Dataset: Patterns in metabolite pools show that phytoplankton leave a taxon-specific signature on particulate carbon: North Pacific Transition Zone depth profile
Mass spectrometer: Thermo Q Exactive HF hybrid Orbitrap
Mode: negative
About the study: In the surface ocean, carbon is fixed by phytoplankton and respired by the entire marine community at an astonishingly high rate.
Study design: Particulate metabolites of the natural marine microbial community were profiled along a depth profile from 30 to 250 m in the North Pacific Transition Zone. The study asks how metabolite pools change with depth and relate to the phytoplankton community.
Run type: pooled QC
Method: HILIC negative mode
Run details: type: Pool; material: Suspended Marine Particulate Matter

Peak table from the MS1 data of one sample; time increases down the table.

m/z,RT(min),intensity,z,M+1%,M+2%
61.009,8.18,1.4e5,-,-,-
148.051,8.20,2.8e5,-,-,-
130.040,8.20,2.8e5,-,-,-
124.051,8.20,2.0e5,-,-,-
61.011,8.21,1.8e5,-,-,-
242.079,8.23,1.9e5,-,-,-
138.019,8.23,1.0e5,-,-,-
61.009,8.24,2.5e5,-,-,-
91.039,8.27,1.4e5,-,-,-
61.027,8.29,3.7e5,-,-,-
88.003,8.29,1.4e5,-,-,-
159.067,8.29,7.8e4,-,-,-
214.833,8.30,3.4e5,-,-,-
95.979,8.30,1.8e5,-,-,-
147.029,8.30,1.4e5,-,-,-
381.204,8.32,1.1e5,-,-,-
81.045,8.33,1.6e5,-,-,-
92.024,8.35,2.3e5,-,-,-
268.072,8.35,2.1e5,-,-,-
560.877,8.35,1.6e5,-,-,-
167.054,8.35,1.3e5,-,-,-
164.035,8.35,1.2e5,-,-,-
110.035,8.35,9.1e4,-,-,-
112.998,8.36,8.9e4,-,-,-
328.906,8.38,1.4e5,-,-,-
256.237,8.38,8.6e4,-,-,-
101.023,8.39,1.5e5,-,-,-
133.015,8.45,1.8e5,-,-,-
118.040,8.45,1.6e5,-,-,-
268.740,8.45,1.5e5,-,-,-
82.029,8.47,2.5e5,-,-,-
145.051,8.48,4.4e5,-,-,-
105.045,8.48,1.8e5,-,-,-
96.976,8.50,9.7e4,-,-,-
150.067,8.50,9.7e4,-,-,-
213.073,8.50,9.6e4,-,-,-
258.783,8.52,5.4e5,-,-,-
256.785,8.52,3.1e5,-,-,-
260.781,8.52,3.1e5,-,-,-
129.091,8.52,1.6e5,-,-,-
266.741,8.52,1.1e5,-,-,-
61.027,8.53,3.0e5,-,-,-
61.010,8.53,1.8e5,-,-,-
171.139,8.53,1.4e5,-,-,-
60.974,8.55,1.8e5,-,-,-
313.696,8.59,1.8e5,-,-,-
61.027,8.60,3.1e5,-,-,-
227.565,8.60,2.6e5,-,-,-
138.019,8.60,1.2e5,-,-,-
307.678,8.62,4.6e5,-,-,-
221.896,8.62,2.9e5,-,-,-
82.040,8.62,2.9e5,-,-,-
68.013,8.62,2.0e5,-,-,-
138.022,8.62,1.7e5,-,-,-
180.827,8.63,4.7e5,-,-,-
116.071,8.63,2.8e5,-,-,-
311.698,8.63,2.4e5,-,-,-
64.000,8.63,1.5e5,-,-,-
61.037,8.63,1.5e5,-,-,-
98.024,8.63,1.2e5,-,-,-
219.898,8.65,1.7e5,-,-,-
158.845,8.66,2.7e5,-,-,-
60.978,8.66,1.5e5,-,-,-
296.689,8.66,1.5e5,-,-,-
180.842,8.68,4.8e5,-,-,-
124.121,8.68,1.2e5,-,-,-
61.027,8.70,3.2e5,-,-,-
141.066,8.70,1.1e5,-,-,-
60.980,8.71,2.8e5,-,-,-
148.051,8.73,3.6e5,-,-,-
120.056,8.73,3.5e5,-,-,-
92.024,8.73,3.5e5,-,-,-
123.055,8.73,2.6e5,-,-,-
134.035,8.73,2.1e5,-,-,-
290.007,8.74,4.0e5,-,-,-
292.005,8.80,4.1e5,-,-,-
94.913,8.83,1.8e5,-,-,-
78.905,8.83,1.8e5,-,-,-
82.029,8.83,1.7e5,-,-,-
177.869,8.85,2.7e5,-,-,-
91.029,8.85,2.5e5,-,-,-
265.738,8.85,2.2e5,-,-,-
80.902,8.85,1.9e5,-,-,-
157.051,8.85,1.6e5,-,-,-
61.027,8.88,3.3e5,-,-,-
175.871,8.88,1.3e5,-,-,-
260.741,8.89,5.2e5,-,-,-
61.010,8.89,1.7e5,-,-,-
129.055,8.89,1.2e5,-,-,-
78.931,8.91,1.7e5,-,-,-
124.923,8.91,1.1e5,-,-,-
144.921,8.92,1.8e5,-,-,-
152.995,8.94,3.7e5,-,-,-
61.005,8.94,2.4e5,-,-,-
226.761,8.95,5.3e5,-,-,-
60.974,8.95,2.0e5,-,-,-
95.979,8.97,1.1e5,-,-,-
179.867,9.01,1.6e5,-,-,-
61.036,9.03,3.1e5,-,-,-
88.003,9.03,1.1e5,-,-,-
